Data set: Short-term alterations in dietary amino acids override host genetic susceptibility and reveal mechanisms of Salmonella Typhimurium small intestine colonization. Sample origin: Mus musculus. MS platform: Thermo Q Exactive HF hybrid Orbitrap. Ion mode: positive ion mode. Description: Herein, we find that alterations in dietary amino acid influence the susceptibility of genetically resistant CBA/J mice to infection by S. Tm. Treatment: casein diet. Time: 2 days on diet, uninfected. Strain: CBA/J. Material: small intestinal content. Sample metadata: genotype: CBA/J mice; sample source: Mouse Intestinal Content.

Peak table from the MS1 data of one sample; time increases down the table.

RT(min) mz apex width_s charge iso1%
6.08 481.313 5.8e5 4 1 30
6.08 405.197 5.0e5 4 - -
6.08 395.193 4.2e5 4 1 20
6.08 696.382 2.7e6 5 1 18
6.08 454.158 1.0e6 4 1 25
6.08 375.224 7.3e5 6 1 20
6.08 229.155 6.3e5 7 - -
6.08 516.299 5.4e5 5 1 29
6.08 359.229 5.1e5 5 - -
6.08 346.197 4.8e5 4 - -
6.08 498.288 4.3e5 5 1 40
6.09 333.156 4.3e5 4 - -
6.09 359.061 1.2e6 5 1 15
6.09 426.175 6.8e5 6 1 46
6.09 81.034 5.1e5 5 - -
6.10 732.390 7.2e5 12 1 37
6.10 138.055 5.2e5 2 - -
6.10 478.264 2.7e6 2 1 24
6.10 338.168 7.4e5 2 1 14
6.10 282.142 7.3e5 3 - -
6.10 456.189 6.7e5 8 1 27
6.10 397.206 6.0e5 3 1 21
6.10 520.277 5.2e5 5 - -
6.10 417.174 4.4e5 3 - -
6.10 722.315 6.3e5 6 1 37
6.10 244.079 5.0e5 2 - -
6.11 347.095 1.2e6 2 1 14
6.11 381.043 4.9e5 3 1 14
6.11 226.045 9.8e5 2 1 13
6.12 138.055 6.1e5 4 1 10
6.13 162.050 1.9e6 2 1 6
6.13 193.151 7.2e5 2 - -
6.13 90.977 7.4e5 1 - -
6.14 226.951 3.7e6 1 - -
6.14 193.151 2.3e6 1 - -
6.14 72.081 2.2e6 2 - -
6.15 165.131 1.6e6 5 - -
6.15 170.163 8.1e5 6 - -
6.16 158.964 3.3e6 1 - -
6.16 298.025 6.3e5 6 1 9
6.16 162.050 1.3e6 4 - -
6.16 173.173 5.4e5 6 - -
6.17 193.151 3.5e6 2 1 7
6.17 365.067 8.6e5 4 1 12
6.17 297.080 7.4e5 5 1 14
6.18 201.052 7.2e5 5 1 5
6.18 70.065 3.2e6 4 1 10
6.18 245.016 4.8e5 4 - -
6.19 118.086 2.2e6 1 - -
6.19 126.022 6.8e5 1 - -
6.19 223.034 4.9e5 5 - -
6.19 433.055 4.8e5 4 1 13
6.20 431.984 2.3e6 4 1 11
6.20 499.972 1.9e6 4 1 11
6.20 635.946 9.9e5 5 - -
6.20 228.022 3.2e6 5 1 7
6.20 363.997 2.0e6 5 - -
6.20 567.959 1.2e6 5 1 12
6.20 703.934 7.2e5 5 1 16
6.20 771.921 6.1e5 5 1 15
6.20 92.037 4.9e5 87 - -
6.20 839.909 4.2e5 5 1 24
6.21 736.857 5.8e5 5 1 15
6.21 634.876 3.7e6 5 1 11
6.21 770.851 2.3e6 6 1 14
6.21 838.838 1.7e6 5 - -
6.21 974.813 7.7e5 6 1 16
6.22 702.863 3.1e6 5 1 11
6.22 126.022 2.7e6 2 - -
6.22 906.826 1.1e6 6 1 15
6.22 169.986 3.3e6 1 - -
6.22 804.844 4.5e5 7 - -
6.23 576.351 4.7e5 12 - -
6.24 189.123 6.8e5 2 - -
6.24 577.910 5.8e5 5 - -
6.24 441.936 1.1e6 4 1 8
6.25 305.961 2.6e6 4 1 5
6.25 373.948 1.2e6 4 1 8
6.25 509.923 8.2e5 5 1 9
6.25 237.973 1.5e6 4 1 3
6.26 645.898 4.2e5 6 1 16
6.26 148.004 2.2e6 3 1 4
6.28 148.004 2.2e6 2 - -
6.28 639.274 4.3e5 4 - -
6.28 253.118 5.4e5 6 - -
6.30 617.292 1.2e6 5 1 32
6.30 359.229 4.6e5 7 1 19
6.31 219.134 1.8e6 4 1 10
6.31 189.124 1.1e6 6 1 9
6.32 118.086 1.4e6 3 - -
6.34 294.145 7.2e5 6 - -
6.34 118.086 1.3e6 2 - -
6.35 203.053 8.6e5 4 - -
6.36 695.379 1.6e6 5 1 36
6.36 500.356 6.2e5 7 - -
6.40 171.169 2.6e6 11 - -
6.40 573.282 4.9e5 2 2 52
6.40 319.140 4.8e5 7 - -
6.42 316.127 4.8e5 2 1 18
6.42 294.142 1.7e6 3 1 12
